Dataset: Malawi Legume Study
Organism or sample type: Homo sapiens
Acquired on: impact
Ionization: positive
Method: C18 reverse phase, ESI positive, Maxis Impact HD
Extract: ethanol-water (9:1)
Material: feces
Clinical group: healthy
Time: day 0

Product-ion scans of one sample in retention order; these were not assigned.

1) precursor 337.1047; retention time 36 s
102.0549 8
120.0804 7
127.0859 14
234.0715 11
254.1122 8
255.0784 7
280.9455 6
281.1487 10
290.2462 7
337.1042 100

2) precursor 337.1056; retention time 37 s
150.0571 6
155.0834 17
161.1034 6
263.0367 6
265.2532 6
266.0282 7
268.9865 8
269.0456 6
318.1223 6
337.1042 100

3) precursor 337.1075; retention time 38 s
128.0945 9
173.0959 9
219.0060 10
294.1396 7
295.0181 7
310.0918 7
312.1786 6
317.1142 8
331.1652 9
337.1072 100

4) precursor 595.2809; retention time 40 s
126.0534 26
200.1412 11
204.0922 24
229.1211 28
246.1441 21
247.1513 11
449.2277 100
450.2251 17
464.1561 11
595.2773 33

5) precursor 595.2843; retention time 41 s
126.0563 16
166.0872 14
186.0780 9
204.0898 26
212.0921 8
229.1218 8
246.1414 31
449.2274 100
450.2313 20
595.2806 39

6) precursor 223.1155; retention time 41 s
119.0719 10
120.0809 9
130.0684 5
131.0473 5
158.0963 9
159.0994 6
176.1081 100
177.1097 14
223.1187 8

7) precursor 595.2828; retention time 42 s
126.0547 48
187.1096 21
212.0905 13
229.1215 30
246.1432 62
288.1507 12
438.4152 11
449.2238 100
450.2300 32
595.2794 54

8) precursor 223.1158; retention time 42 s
118.0655 5
119.0723 14
120.0785 6
130.0653 5
158.0975 21
176.1079 100
177.1120 14
223.1195 9

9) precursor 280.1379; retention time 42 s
84.0441 26
104.0528 33
116.0702 37
130.0489 19
133.0302 39
136.0742 72
150.0583 100
151.0598 11
152.0548 13
262.0776 19

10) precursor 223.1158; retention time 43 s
119.0745 12
120.0798 9
158.0961 21
176.1075 100
177.1112 19
223.1132 6

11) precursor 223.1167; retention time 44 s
118.0651 5
119.0709 7
143.0737 7
158.0964 29
176.1077 100
177.1095 9

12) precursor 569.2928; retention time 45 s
254.1022 11
312.9075 10
312.9730 13
356.6981 12
367.2091 12
384.9247 12
415.0531 13
439.1397 10
498.2531 13
569.2963 100

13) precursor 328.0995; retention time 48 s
86.0957 10
123.1168 11
127.0840 10
163.1493 9
184.0442 11
191.0679 11
203.9893 9
310.1174 14
320.9477 8
328.0996 100

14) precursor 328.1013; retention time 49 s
110.0762 7
138.0486 9
141.0639 9
149.0528 9
227.0405 6
236.1049 8
261.0000 8
269.0754 8
296.1697 13
328.1002 100

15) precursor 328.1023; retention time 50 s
83.0503 7
105.0345 9
200.0508 7
243.9863 8
251.0628 9
252.8713 8
257.0592 9
268.0830 13
272.9665 7
328.1010 100

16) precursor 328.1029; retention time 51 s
98.0594 7
145.0423 8
194.1099 7
201.0408 11
217.0032 7
268.0846 9
285.0635 9
311.6888 16
317.6859 7
328.1057 100

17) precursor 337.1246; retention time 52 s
114.0685 41
126.0927 47
127.0304 45
136.0843 60
151.0056 43
151.0771 48
229.1055 47
237.0777 52
279.8665 48
318.6534 100

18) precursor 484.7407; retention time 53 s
131.0850 27
165.0594 11
213.9308 10
311.0108 12
384.7220 11
405.7118 100
406.2062 31
406.7133 11
425.0386 11
441.2434 16

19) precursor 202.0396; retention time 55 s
115.0162 12
119.0491 12
121.0637 35
129.0209 18
138.0257 100
146.0605 15
147.0445 11
188.0727 33
189.0538 21
193.0315 18

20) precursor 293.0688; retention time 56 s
121.0658 20
137.0604 14
138.0266 9
147.0297 9
158.0064 10
193.0128 14
202.0391 100
203.0385 20
211.0166 9
275.0468 12

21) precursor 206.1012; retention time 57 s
118.0656 8
132.0821 4
144.0812 8
146.0605 34
159.0924 7
188.0717 100
189.0751 12

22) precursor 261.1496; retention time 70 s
84.0434 20
86.0950 29
131.0517 8
132.1023 100
169.0178 8
198.0921 11
198.1215 10
215.1418 9
233.0764 8
244.1203 14

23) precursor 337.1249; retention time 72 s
76.0216 76
105.0385 86
130.0664 69
188.0828 62
192.1031 90
216.9485 67
219.0469 95
237.0798 76
296.1285 100
335.1724 100

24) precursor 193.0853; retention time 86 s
90.9045 17
95.0215 18
107.0482 16
132.1009 19
135.0480 100
146.0292 24
146.9974 20
152.9448 15
173.0333 19
193.0828 19

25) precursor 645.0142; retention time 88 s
282.9843 87
332.0362 60
360.0810 89
445.3855 64
472.2663 69
478.2490 69
492.5202 67
506.2012 76
521.9935 78
645.0073 100

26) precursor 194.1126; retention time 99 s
133.0811 25
135.0445 100
135.9230 15
142.0259 29
142.9822 23
170.9724 40
180.1289 19
182.0211 21
191.0409 20
191.9294 17

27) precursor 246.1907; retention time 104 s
86.0952 100
87.0994 15
141.9934 10
152.0135 12
177.0254 10
189.0810 10
191.0288 10
198.9633 12
199.1837 12
246.1911 29

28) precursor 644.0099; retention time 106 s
126.0552 19
144.0637 10
293.9017 9
431.8371 10
486.0828 10
487.9899 10
541.0652 9
576.0621 11
621.9044 11
644.0079 100

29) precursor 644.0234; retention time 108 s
163.0608 74
289.0651 67
318.1748 100
350.7150 67
430.8939 79
455.2952 81
494.7423 86
518.8611 72
552.9895 72
623.2356 74

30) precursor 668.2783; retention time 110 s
126.0540 36
188.0703 34
261.1091 17
285.0853 28
302.1139 37
319.1426 70
320.1452 19
522.2230 98
523.2220 26
668.2819 100

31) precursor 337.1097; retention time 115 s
167.0204 5
246.0453 5
247.1557 5
263.1201 5
282.7006 6
301.0500 6
320.1313 10
320.2233 5
323.1417 5
337.1054 100

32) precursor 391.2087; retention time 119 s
86.0932 14
171.1135 18
181.1009 28
187.1077 100
199.1082 25
229.1204 29
278.1487 20
355.1995 18
367.1973 29
368.2014 11

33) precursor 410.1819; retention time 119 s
158.9224 8
252.9341 11
274.1163 9
325.1084 9
327.7710 12
374.6690 16
385.1665 10
387.2408 10
408.1631 9
410.1837 100

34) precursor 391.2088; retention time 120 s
171.1142 14
181.0951 15
187.1076 100
199.1061 37
201.1244 37
229.1173 18
270.1443 18
278.1504 20
367.2017 16
368.2012 18

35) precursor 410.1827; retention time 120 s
207.0942 10
229.0479 8
239.1076 9
274.1130 10
296.1266 8
340.2368 8
388.1424 10
388.8820 9
408.1796 9
410.1810 100

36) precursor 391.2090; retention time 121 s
181.0960 13
187.1085 100
188.1137 22
199.1095 12
201.1229 25
229.1203 41
278.1486 10
280.1227 11
367.2000 21
368.1969 10

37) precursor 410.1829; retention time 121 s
181.0566 12
228.0654 12
239.1040 16
274.1151 18
339.2283 13
370.8866 12
379.1290 12
388.1685 12
391.1660 10
410.1806 100

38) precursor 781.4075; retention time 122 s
141.1025 5
181.0972 8
187.1090 28
199.1080 16
204.0878 5
355.1996 26
367.1977 20
368.1991 5
553.2990 17
781.4105 100

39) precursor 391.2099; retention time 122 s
187.1062 100
188.1217 15
189.1148 14
199.1083 36
201.1253 24
229.1158 32
271.0496 14
310.1342 15
313.3673 16
367.2018 15

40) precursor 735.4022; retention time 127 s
126.0548 25
195.1093 16
266.1522 21
274.1448 16
337.2239 25
371.1942 52
372.1937 16
373.2057 12
502.2647 14
735.4058 100

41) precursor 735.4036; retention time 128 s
117.0395 5
126.0545 8
141.1031 7
169.0991 11
266.1491 9
274.1438 15
365.2159 9
371.1953 41
458.4382 4
735.4030 100

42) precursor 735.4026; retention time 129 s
169.0973 12
195.1180 12
266.1530 19
274.1442 7
337.2145 12
365.2196 11
371.1907 74
372.1975 14
664.3574 10
735.4036 100

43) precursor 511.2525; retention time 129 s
126.0541 50
138.0571 25
171.1124 25
186.0775 29
191.1008 23
204.0885 100
343.0966 14
385.2057 45
412.2024 15
456.1623 13

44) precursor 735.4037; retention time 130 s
141.1033 6
169.0948 12
266.1470 7
274.1357 15
337.2206 4
365.2193 5
371.1930 54
372.1983 12
462.2757 7
735.4033 100

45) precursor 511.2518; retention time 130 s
126.0545 67
138.0551 24
144.0645 38
168.0644 19
169.1366 18
171.1158 49
186.0789 66
200.1128 17
204.0870 100
385.2099 75

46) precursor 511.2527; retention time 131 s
126.0536 25
138.0555 13
186.0773 30
204.0871 100
205.0916 14
217.1173 18
366.1353 13
385.2124 47
386.2061 13
486.2617 13

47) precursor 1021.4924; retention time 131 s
138.0553 18
144.0684 19
171.1131 17
288.1549 18
385.2102 100
386.2278 24
588.2857 15
656.3619 43
721.6965 14
1021.4960 52

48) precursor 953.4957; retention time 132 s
187.1051 52
254.1515 25
271.0341 19
355.1964 37
368.2035 23
371.1925 25
401.2061 24
553.3026 23
554.3098 20
953.4928 100

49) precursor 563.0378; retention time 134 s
156.0129 5
293.0145 100
294.0175 12
295.0119 14

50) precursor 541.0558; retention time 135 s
120.0674 9
138.0540 8
144.0666 8
156.0129 97
177.9789 7
271.0292 100
272.0349 35
314.9967 9
402.9612 6
436.1566 6

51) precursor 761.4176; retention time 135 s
127.0865 21
145.9796 15
155.0815 21
204.0856 14
252.1383 26
314.1717 65
448.2481 19
604.5378 14
607.3446 26
761.4182 100

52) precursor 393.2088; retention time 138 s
75.0445 9
216.0902 14
230.1016 14
240.0130 9
262.0994 8
289.9780 8
300.1128 12
332.6565 13
361.1277 11
393.2125 100

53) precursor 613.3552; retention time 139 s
169.1329 7
171.1140 15
199.1100 19
217.1198 7
280.1660 7
298.1777 28
299.1775 7
369.2484 6
397.2465 19
613.3534 100

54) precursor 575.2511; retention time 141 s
75.0421 100
126.0571 76
130.0647 25
204.0880 28
245.1168 88
312.0055 21
342.1684 38
399.1947 21
502.2194 71
502.7299 45

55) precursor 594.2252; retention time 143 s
75.0418 18
126.0595 10
375.1400 13
409.1453 11
461.1715 14
521.1893 34
521.6985 27
564.1234 10
577.1812 14
594.2252 100

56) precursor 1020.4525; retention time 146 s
204.0860 11
213.1243 46
270.1469 12
273.1324 11
301.1306 10
371.1938 13
671.3227 14
874.3818 17
875.3839 10
1020.4573 100

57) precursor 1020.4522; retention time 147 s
213.1237 51
273.1347 19
301.1270 18
371.1973 19
407.1834 10
504.2019 15
580.2513 11
671.3210 21
874.3956 22
1020.4586 100

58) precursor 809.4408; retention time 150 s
169.0983 17
199.1091 14
201.1263 16
215.1406 96
229.1220 15
367.2019 36
383.2245 31
581.3398 27
772.1339 13
809.4349 100

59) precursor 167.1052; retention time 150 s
84.9610 100
102.9698 46
120.0826 10
121.0691 8
125.0931 9
125.9861 28
134.0597 12
143.9960 13
162.0056 15
167.1061 69

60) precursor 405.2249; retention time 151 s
141.1012 12
171.1156 13
181.0965 19
199.1065 31
201.1257 52
215.1392 100
229.1214 19
270.1464 12
339.2138 11
367.1966 34
